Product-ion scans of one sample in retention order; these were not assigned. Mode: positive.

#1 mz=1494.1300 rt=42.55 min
	733.823	4
	734.623	88
	748.636	13
	759.858	3
	760.632	100
	761.610	4
	774.646	14
	917.685	5
	943.700	6
	1435.165	5

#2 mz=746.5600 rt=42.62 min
	184.026	100
	184.998	12
	186.028	4
	386.260	3
	605.520	10
	623.644	4
	703.504	59

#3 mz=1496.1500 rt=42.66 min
	734.598	61
	735.604	94
	736.600	49
	749.643	14
	760.615	60
	761.615	100
	762.608	63
	775.641	15
	776.637	10
	1437.128	12

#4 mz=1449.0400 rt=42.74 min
	704.764	34
	705.580	38
	706.723	32
	718.604	65
	733.668	39
	742.895	47
	743.620	40
	744.652	100
	746.513	30
	760.308	34

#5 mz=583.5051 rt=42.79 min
	203.162	9
	267.201	7
	269.183	20
	277.267	7
	279.244	100
	285.176	14
	491.481	18
	509.579	7
	527.380	35
	565.518	34

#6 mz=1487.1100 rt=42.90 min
	718.674	63
	719.690	34
	742.631	22
	743.686	20
	744.573	73
	745.649	55
	768.597	38
	769.643	100
	884.698	30
	1428.324	22

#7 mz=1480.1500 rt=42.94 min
	718.600	62
	719.601	100
	720.615	81
	734.614	49
	744.646	34
	745.644	58
	746.605	55
	760.665	72
	761.640	79
	762.664	40

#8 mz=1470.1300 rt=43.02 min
	734.613	55
	735.629	100
	736.614	61
	748.703	5
	749.688	14
	750.618	8
	917.775	2
	918.760	5
	919.755	4
	1411.240	7

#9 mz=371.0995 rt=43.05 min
	91.057	14
	149.045	6
	266.998	5
	268.978	8
	281.051	4
	285.009	100
	299.061	4
	339.034	3
	355.069	36

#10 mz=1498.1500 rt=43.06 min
	124.999	6
	184.073	100
	185.077	21
	186.077	10
	331.807	2
	422.238	2
	496.160	2
	815.491	3

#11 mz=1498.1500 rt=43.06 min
	734.668	22
	735.599	75
	736.613	99
	737.620	73
	738.612	19
	760.662	23
	761.620	68
	762.653	100
	763.643	83
	764.617	33

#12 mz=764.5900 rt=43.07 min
	124.999	2
	184.073	100
	185.076	42
	186.077	43
	187.081	10

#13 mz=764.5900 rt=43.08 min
	184.055	100
	185.031	50
	186.045	52
	187.076	12
	188.034	2
	609.561	2
	623.579	9
	705.521	3

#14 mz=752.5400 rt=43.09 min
	362.272	25
	364.269	62
	365.264	81
	366.272	42
	388.297	38
	389.299	29
	390.291	63
	391.290	100
	392.262	57
	734.583	62

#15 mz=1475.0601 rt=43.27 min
	714.533	52
	715.724	51
	731.694	34
	733.810	35
	743.846	100
	744.685	72
	745.641	93
	758.884	43
	761.011	41
	927.820	99

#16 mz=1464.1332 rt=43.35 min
	703.687	9
	704.595	80
	718.715	12
	730.689	9
	734.667	10
	760.613	100
	761.591	15
	774.597	15
	943.650	18
	944.770	16

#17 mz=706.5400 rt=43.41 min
	184.014	100
	184.990	6
	266.246	24
	688.608	2
	706.543	17

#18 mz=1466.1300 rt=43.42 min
	705.625	22
	706.628	92
	720.696	11
	732.656	23
	734.641	20
	760.648	100
	761.654	31
	762.606	11
	943.705	17
	944.731	15

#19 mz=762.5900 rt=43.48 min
	184.030	100
	185.026	31
	186.016	11

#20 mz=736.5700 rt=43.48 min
	184.024	100
	185.020	30
	186.040	12

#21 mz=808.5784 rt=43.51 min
	184.044	28
	625.582	19
	749.586	100
	750.623	4

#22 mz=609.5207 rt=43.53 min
	261.290	5
	279.240	100
	285.217	5
	287.309	6
	305.270	23
	311.273	9
	355.059	38
	517.599	7
	553.383	19
	591.569	31

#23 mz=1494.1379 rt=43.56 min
	734.623	97
	748.663	13
	760.627	100
	761.730	2
	774.663	15
	917.723	3
	943.790	5
	1435.182	6

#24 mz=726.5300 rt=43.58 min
	337.254	8
	361.255	16
	362.269	32
	363.268	23
	364.253	75
	365.252	100
	366.260	57
	390.271	34
	585.531	68
	708.566	37

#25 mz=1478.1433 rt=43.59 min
	717.710	5
	718.638	100
	732.685	12
	734.622	13
	744.631	17
	760.619	74
	774.716	13
	901.821	5
	943.822	7
	1419.257	7

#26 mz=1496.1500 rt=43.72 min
	734.561	54
	735.600	96
	736.582	56
	749.653	12
	750.713	12
	760.594	54
	761.605	100
	762.569	63
	775.616	16
	1437.209	12

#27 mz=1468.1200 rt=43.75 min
	706.584	6
	707.643	12
	708.627	5
	733.894	5
	734.599	100
	748.584	17
	760.630	5
	761.607	10
	762.614	8
	917.682	6

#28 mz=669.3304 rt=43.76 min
	277.270	8
	295.253	96
	340.003	30
	613.467	7
	652.251	100
	652.903	3

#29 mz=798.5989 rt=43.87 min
	184.013	100
	184.987	4
	412.335	4
	615.575	3
	657.571	8
	675.655	3
	739.495	87
	740.478	7
	755.518	32
	756.545	4

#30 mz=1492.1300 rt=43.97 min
	706.586	11
	732.613	100
	734.617	7
	746.690	11
	758.688	7
	760.629	88
	761.631	9
	774.597	16
	786.687	11
	943.715	9

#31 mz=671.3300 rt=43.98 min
	277.266	5
	295.273	45
	296.281	21
	297.277	18
	340.110	8
	341.080	6
	341.984	15
	654.228	100

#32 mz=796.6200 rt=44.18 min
	184.065	100
	185.048	11
	186.000	2
	654.642	3
	655.640	13
	737.576	2

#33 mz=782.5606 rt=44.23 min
	184.056	35
	599.580	19
	723.542	100
	724.202	5

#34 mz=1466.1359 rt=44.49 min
	705.611	7
	706.581	100
	720.581	12
	732.615	26
	734.593	19
	760.598	96
	761.614	11
	774.626	17
	943.681	14
	944.698	8

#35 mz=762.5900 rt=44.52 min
	184.053	100
	185.063	32
	186.037	11
	378.302	21
	385.269	8
	744.655	2

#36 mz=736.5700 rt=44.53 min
	124.999	5
	184.073	100
	185.076	28
	186.077	11

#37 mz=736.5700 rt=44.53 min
	184.020	100
	185.015	32
	186.006	13
	378.259	2

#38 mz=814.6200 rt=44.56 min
	120.966	3
	164.008	5
	184.073	100
	185.076	25
	186.077	14
	651.532	4
	673.513	17

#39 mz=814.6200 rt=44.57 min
	183.998	100
	184.960	26
	185.967	11
	629.557	7
	673.531	64
	691.548	5
	755.600	7
	771.489	73
	772.172	2

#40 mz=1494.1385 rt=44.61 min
	733.605	10
	734.603	94
	748.686	14
	760.594	100
	761.687	9
	762.661	5
	774.590	13
	917.700	5
	943.756	7
	1435.153	6

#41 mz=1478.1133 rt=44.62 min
	717.706	7
	718.612	100
	732.583	9
	734.646	8
	744.686	14
	760.610	74
	774.698	13
	786.734	8
	943.806	12
	1419.154	5

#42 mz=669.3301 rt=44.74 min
	277.247	11
	295.234	91
	339.977	31
	651.167	4
	652.294	100

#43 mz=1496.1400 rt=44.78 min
	734.607	57
	735.619	93
	736.620	51
	748.571	12
	749.687	12
	760.716	52
	761.636	100
	762.626	61
	775.714	17
	1437.177	11

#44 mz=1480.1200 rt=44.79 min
	718.648	40
	719.621	79
	720.623	100
	732.667	40
	734.665	36
	746.635	32
	748.644	25
	760.664	90
	761.594	56
	762.670	39

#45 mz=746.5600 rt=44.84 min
	184.020	67
	184.951	5
	577.532	2
	603.593	8
	604.580	12
	605.587	100
	703.496	11

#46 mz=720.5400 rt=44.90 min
	184.045	15
	577.596	9
	578.622	13
	579.581	100

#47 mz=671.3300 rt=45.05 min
	277.273	9
	295.308	48
	296.269	15
	297.351	29
	340.016	6
	340.977	5
	342.013	13
	615.603	4
	653.664	16
	654.316	100

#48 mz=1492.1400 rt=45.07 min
	706.616	16
	732.620	100
	734.616	6
	746.601	11
	758.638	8
	760.651	89
	774.654	16
	786.638	16
	943.703	8
	1433.170	8

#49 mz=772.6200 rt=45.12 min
	184.016	100
	184.993	17
	186.017	4
	631.551	6
	649.558	3
	713.503	2
	729.516	33

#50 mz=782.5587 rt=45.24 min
	184.033	72
	184.840	2
	599.534	19
	641.589	4
	723.501	100
	724.188	4

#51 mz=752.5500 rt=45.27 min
	360.280	13
	363.310	22
	364.274	19
	365.284	25
	390.305	72
	392.308	35
	393.312	44
	394.324	25
	611.569	100
	734.602	34

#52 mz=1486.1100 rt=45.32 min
	692.503	79
	718.732	100
	730.637	28
	766.857	25
	768.732	95
	770.723	42
	782.760	62
	783.623	41
	794.722	59
	810.648	24

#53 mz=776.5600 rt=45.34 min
	184.020	30
	185.001	8
	364.255	19
	387.294	37
	390.273	100
	413.308	9
	416.281	6
	418.303	22
	635.565	10
	758.569	21

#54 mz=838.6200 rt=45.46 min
	184.009	100
	185.004	21
	185.989	5
	262.110	2
	653.592	51

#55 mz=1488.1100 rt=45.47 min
	603.558	24
	706.642	23
	718.599	100
	719.605	22
	730.783	18
	732.681	23
	756.684	29
	770.709	56
	782.613	50
	884.610	23

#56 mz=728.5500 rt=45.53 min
	363.265	16
	364.257	83
	365.237	100
	366.236	45
	391.269	2
	587.552	11
	669.477	8
	710.553	28

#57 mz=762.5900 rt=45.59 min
	184.043	100
	185.032	29
	186.044	12
	378.284	7
	385.256	3
	577.546	3

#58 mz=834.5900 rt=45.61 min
	184.017	100
	185.002	2
	649.566	5
	650.585	3
	651.652	4
	747.512	2
	774.571	13
	775.560	23

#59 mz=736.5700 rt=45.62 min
	184.026	100
	185.002	33
	186.016	13
	359.264	2
	378.256	5
	693.551	3
	718.584	3

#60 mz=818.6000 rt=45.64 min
	184.009	100
	508.349	3
	550.334	11
	633.610	14
	677.574	25
	758.561	7
	759.552	11

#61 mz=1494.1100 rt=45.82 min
	732.597	7
	733.628	15
	734.607	96
	748.696	13
	760.622	100
	761.597	16
	762.600	7
	774.620	16
	943.687	9
	1435.175	7

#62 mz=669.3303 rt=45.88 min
	277.232	8
	295.268	89
	339.998	28
	545.643	3
	557.483	2
	613.455	26
	650.625	4
	652.261	100

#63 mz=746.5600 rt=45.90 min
	184.023	74
	185.002	5
	603.575	9
	604.607	13
	605.570	100
	703.512	8

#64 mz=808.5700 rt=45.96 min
	184.019	100
	184.975	3
	625.560	11
	652.562	3
	653.587	5
	749.556	61

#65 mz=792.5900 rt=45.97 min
	184.007	26
	607.571	3
	650.599	13
	651.543	100
	652.217	5
	733.523	2
	748.518	11
	749.503	5

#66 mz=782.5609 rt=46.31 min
	184.027	95
	599.530	18
	627.565	19
	641.589	4
	722.751	4
	723.535	100

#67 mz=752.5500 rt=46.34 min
	363.304	30
	364.263	36
	365.267	11
	389.333	17
	390.286	100
	391.282	7
	392.297	12
	393.298	12
	611.571	97
	734.600	26

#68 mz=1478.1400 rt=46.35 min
	718.601	93
	732.600	15
	734.602	18
	744.615	20
	745.589	3
	760.600	100
	774.620	15
	901.669	4
	943.651	9
	1419.094	7

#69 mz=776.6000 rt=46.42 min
	184.026	100
	185.019	26
	186.012	9
	385.273	3
	387.298	15
	390.267	39
	392.281	10
	418.325	3
	635.606	4
	758.571	8

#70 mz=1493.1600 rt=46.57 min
	718.592	89
	719.637	77
	732.609	43
	733.702	40
	744.698	34
	745.616	42
	749.705	34
	761.691	43
	774.649	100
	775.645	96

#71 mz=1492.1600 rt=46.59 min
	718.604	77
	732.617	35
	744.620	35
	746.642	13
	748.648	32
	760.631	31
	774.641	100
	788.664	11
	957.705	9
	1433.208	11

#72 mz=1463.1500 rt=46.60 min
	718.644	82
	719.624	82
	732.710	10
	733.735	12
	744.642	100
	745.646	95
	758.684	15
	759.722	11
	928.735	7
	1404.256	8

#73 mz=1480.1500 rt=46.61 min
	718.579	49
	719.617	84
	720.621	66
	734.604	23
	745.654	19
	746.619	22
	760.637	60
	761.622	100
	762.625	55
	774.623	19

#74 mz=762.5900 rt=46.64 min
	184.038	100
	185.037	29
	186.036	10
	378.276	4

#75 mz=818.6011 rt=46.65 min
	184.022	100
	184.830	3
	508.417	3
	550.369	14
	633.607	11
	676.523	4
	677.599	8
	758.599	3
	759.593	24
	774.558	3

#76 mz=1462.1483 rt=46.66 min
	718.617	96
	732.627	13
	744.639	100
	758.630	11
	901.783	7
	927.771	8
	1403.160	6

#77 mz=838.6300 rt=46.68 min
	184.032	100
	184.958	10
	653.595	45

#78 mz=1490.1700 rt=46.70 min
	744.639	81
	745.628	85
	746.640	100
	758.642	15
	759.656	11
	760.650	15
	771.701	8
	772.646	8
	929.636	7
	1431.154	9

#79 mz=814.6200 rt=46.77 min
	184.015	100
	184.996	24
	186.012	5
	629.585	10
	673.638	2
	755.500	4
	771.565	3

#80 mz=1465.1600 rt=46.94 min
	718.604	57
	719.578	66
	720.597	36
	721.591	22
	744.632	17
	745.619	32
	746.614	100
	747.622	100
	760.658	17
	761.648	14

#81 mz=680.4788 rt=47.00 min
	184.083	2
	535.588	4
	557.588	3
	567.406	3
	568.389	9
	623.465	24
	624.436	100
	625.426	2
	662.474	11
	663.462	16

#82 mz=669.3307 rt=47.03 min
	277.252	9
	295.232	62
	295.845	3
	339.969	20
	544.541	3
	557.393	8
	612.689	3
	613.473	100
	651.648	14
	652.323	67

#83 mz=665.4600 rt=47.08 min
	552.378	7
	553.341	13
	608.493	24
	609.403	100
	610.132	4

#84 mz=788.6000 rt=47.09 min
	184.023	100
	185.009	24
	186.001	7
	603.560	23
	729.622	3

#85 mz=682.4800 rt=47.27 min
	264.285	55
	266.332	12
	502.536	100
	520.620	23
	536.629	26
	547.369	11
	558.617	46
	626.594	23
	664.599	23
	665.550	60

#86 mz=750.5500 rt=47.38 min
	184.045	28
	185.032	11
	359.272	14
	361.237	19
	364.269	100
	387.294	45
	390.286	65
	392.319	48
	609.553	13
	732.588	31

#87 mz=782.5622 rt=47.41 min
	184.054	45
	599.546	8
	627.573	100
	628.184	3
	641.598	16
	723.539	48

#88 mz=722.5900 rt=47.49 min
	184.073	100
	185.076	28
	186.077	12

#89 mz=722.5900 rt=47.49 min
	184.033	100
	185.024	31
	186.030	14
	359.245	3
	364.251	10
	607.456	4
	663.464	62

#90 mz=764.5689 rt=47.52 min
	184.040	37
	185.026	14
	186.104	9
	378.280	100
	387.285	41
	392.337	13
	404.292	14
	623.534	36
	663.516	11
	746.596	23

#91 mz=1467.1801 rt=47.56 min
	720.654	90
	721.661	87
	734.684	14
	735.728	14
	746.620	99
	747.647	100
	748.635	12
	760.669	15
	761.654	18
	1408.207	14

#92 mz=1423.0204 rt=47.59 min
	367.102	14
	685.685	21
	703.686	66
	718.561	31
	720.578	100
	721.847	20
	872.746	13
	901.750	22
	902.746	30
	903.785	88

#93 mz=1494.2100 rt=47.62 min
	720.605	13
	734.594	11
	746.624	61
	747.632	100
	748.630	59
	760.646	18
	761.653	15
	762.636	9
	774.657	14
	1435.185	9

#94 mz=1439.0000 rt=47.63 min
	718.634	44
	719.617	65
	720.609	100
	721.609	95
	732.677	11
	735.734	10
	747.764	12
	902.797	9
	904.774	9
	1380.107	11

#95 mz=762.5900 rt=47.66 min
	184.022	100
	185.024	29
	185.997	11
	378.269	2

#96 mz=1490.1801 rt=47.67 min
	718.648	10
	720.703	8
	744.628	62
	746.658	100
	758.651	12
	760.673	11
	770.665	6
	772.678	16
	927.705	9
	1431.185	6

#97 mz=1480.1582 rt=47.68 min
	719.650	8
	720.641	100
	734.625	33
	746.627	41
	747.653	10
	748.635	7
	760.629	74
	774.616	13
	943.726	10
	1421.208	9

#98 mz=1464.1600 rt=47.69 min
	718.579	52
	720.616	45
	732.623	9
	744.598	33
	746.616	100
	758.632	7
	760.635	13
	901.722	7
	929.715	6
	1405.204	9

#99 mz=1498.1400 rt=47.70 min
	718.753	46
	721.730	39
	736.484	54
	746.589	42
	747.709	65
	748.696	56
	749.703	100
	766.715	59
	776.594	42
	1498.123	55

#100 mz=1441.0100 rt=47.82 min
	720.603	90
	721.619	100
	722.693	7
	734.710	15
	735.756	14
	903.738	6
	904.683	8
	1382.271	7

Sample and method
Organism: Homo sapiens
MS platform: LTQ Orbitrap Velos
Preparation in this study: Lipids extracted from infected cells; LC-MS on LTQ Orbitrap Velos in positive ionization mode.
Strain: 2B4
Treatment: mock infection
Method: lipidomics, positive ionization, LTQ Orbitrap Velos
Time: 12 h post-infection
Material: cells
Dose: MOI 5
Title: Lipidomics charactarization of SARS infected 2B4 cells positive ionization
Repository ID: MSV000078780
